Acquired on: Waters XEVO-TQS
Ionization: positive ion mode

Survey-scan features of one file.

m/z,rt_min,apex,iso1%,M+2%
535.693,6.47,2.7e7,-,-
714.406,6.49,3.0e7,-,-
240.394,6.49,2.5e7,-,-
686.435,6.53,3.0e7,-,-
536.077,6.53,3.0e7,-,-
535.885,6.53,3.0e7,-,-
536.141,6.53,2.8e7,-,-
535.757,6.59,2.8e7,-,-
730.152,6.66,3.6e7,-,-
515.850,6.68,3.0e7,-,-
240.074,6.68,2.7e7,-,-
694.756,6.72,2.6e7,-,-
833.906,6.74,2.7e7,-,-
760.299,6.74,2.6e7,-,-
359.594,6.78,3.7e7,-,-
833.010,6.78,3.0e7,-,-
833.778,6.80,2.6e7,-,-
831.538,6.84,2.9e7,-,-
694.628,6.86,2.9e7,-,-
240.266,6.87,2.4e7,-,-
686.499,6.89,2.6e7,-,-
459.775,6.95,2.8e7,-,-
694.692,6.95,2.7e7,-,-
694.756,7.01,2.5e7,-,-
715.366,7.05,2.7e7,-,-
240.266,7.10,3.1e7,-,-
535.821,7.12,3.0e7,-,-
683.362,7.12,2.7e7,-,-
535.629,7.12,2.5e7,-,-
833.138,7.14,2.6e7,-,-
240.330,7.16,2.8e7,-,-
535.757,7.16,2.8e7,-,-
334.692,7.20,3.0e7,-,-
832.370,7.20,3.0e7,-,-
833.650,7.27,2.5e7,-,-
240.202,7.29,2.9e7,-,-
694.820,7.29,2.7e7,-,-
459.775,7.31,2.6e7,-,-
832.498,7.35,3.1e7,-,-
833.138,7.35,2.8e7,-,-
686.499,7.39,2.5e7,-,-
326.433,7.41,3.1e7,-,-
240.074,7.41,2.8e7,-,-
833.714,7.45,2.6e7,-,-
757.419,7.46,2.9e7,-,-
833.842,7.50,2.5e7,-,-
833.074,7.56,2.9e7,-,-
459.775,7.60,2.7e7,-,-
686.499,7.62,2.6e7,-,-
535.757,7.65,2.9e7,-,-
535.693,7.77,2.6e7,-,-
832.306,7.79,2.9e7,-,-
240.330,7.79,2.7e7,-,-
535.949,7.83,3.1e7,-,-
535.885,7.85,3.2e7,-,-
833.138,7.85,2.5e7,-,-
833.778,7.86,2.7e7,-,-
833.842,7.86,2.5e7,-,-
240.266,7.88,3.0e7,-,-
715.366,7.88,2.7e7,-,-
535.757,7.88,2.6e7,-,-
832.754,7.90,3.2e7,-,-
833.074,7.92,2.8e7,-,-
686.499,8.00,2.7e7,-,-
833.586,8.00,2.5e7,-,-
712.550,8.02,2.5e7,-,-
240.266,8.05,2.7e7,-,-
833.138,8.05,2.6e7,-,-
694.820,8.11,2.7e7,-,-
760.235,8.21,3.1e7,-,-
459.775,8.21,3.0e7,-,-
612.377,8.21,2.8e7,-,-
515.850,8.23,3.2e7,-,-
734.376,8.23,2.7e7,-,-
833.970,8.23,2.7e7,-,-
760.299,8.30,2.8e7,-,-
832.562,8.36,2.9e7,-,-
712.550,8.38,2.9e7,-,-
240.330,8.38,2.9e7,-,-
831.538,8.38,2.8e7,-,-
832.306,8.42,2.8e7,-,-
408.629,8.44,2.7e7,-,-
833.650,8.47,2.6e7,-,-
833.842,8.47,2.6e7,-,-
535.693,8.47,2.4e7,-,-
832.370,8.49,2.9e7,-,-
515.850,8.53,2.7e7,-,-
833.586,8.57,2.5e7,-,-
408.629,8.61,3.0e7,-,-
833.010,8.61,2.9e7,-,-
326.433,8.64,2.9e7,-,-
832.306,8.66,2.9e7,-,-
833.842,8.70,2.7e7,-,-
535.693,8.72,2.5e7,-,-
240.266,8.80,2.8e7,-,-
757.419,8.82,3.1e7,-,-
686.499,8.84,2.6e7,-,-
730.152,8.85,4.2e7,-,-
833.074,8.85,2.8e7,-,-
240.074,8.85,2.6e7,-,-
734.312,8.89,3.3e7,-,-
359.594,8.93,4.0e7,-,-
760.299,8.95,2.5e7,-,-
240.202,9.01,2.9e7,-,-
240.330,9.01,2.5e7,-,-
831.538,9.03,2.6e7,-,-
362.666,9.04,2.9e7,-,-
240.138,9.04,2.7e7,-,-
612.377,9.04,2.7e7,-,-
833.970,9.04,2.5e7,-,-
535.693,9.06,2.5e7,-,-
833.074,9.08,2.8e7,-,-
833.906,9.14,2.6e7,-,-
240.138,9.16,2.7e7,-,-
459.775,9.18,2.9e7,-,-
240.266,9.18,2.8e7,-,-
694.692,9.18,2.7e7,-,-
535.885,9.22,2.8e7,-,-
683.362,9.25,2.9e7,-,-
535.757,9.27,2.8e7,-,-
240.074,9.35,2.8e7,-,-
715.430,9.35,2.7e7,-,-
240.202,9.37,2.7e7,-,-
359.594,9.50,3.5e7,-,-
831.538,9.56,2.8e7,-,-
833.138,9.62,2.6e7,-,-
832.306,9.65,2.7e7,-,-
612.377,9.67,2.5e7,-,-
459.775,9.69,2.7e7,-,-
833.842,9.69,2.7e7,-,-
694.820,9.69,2.6e7,-,-
240.074,9.75,2.7e7,-,-
535.693,9.92,2.7e7,-,-
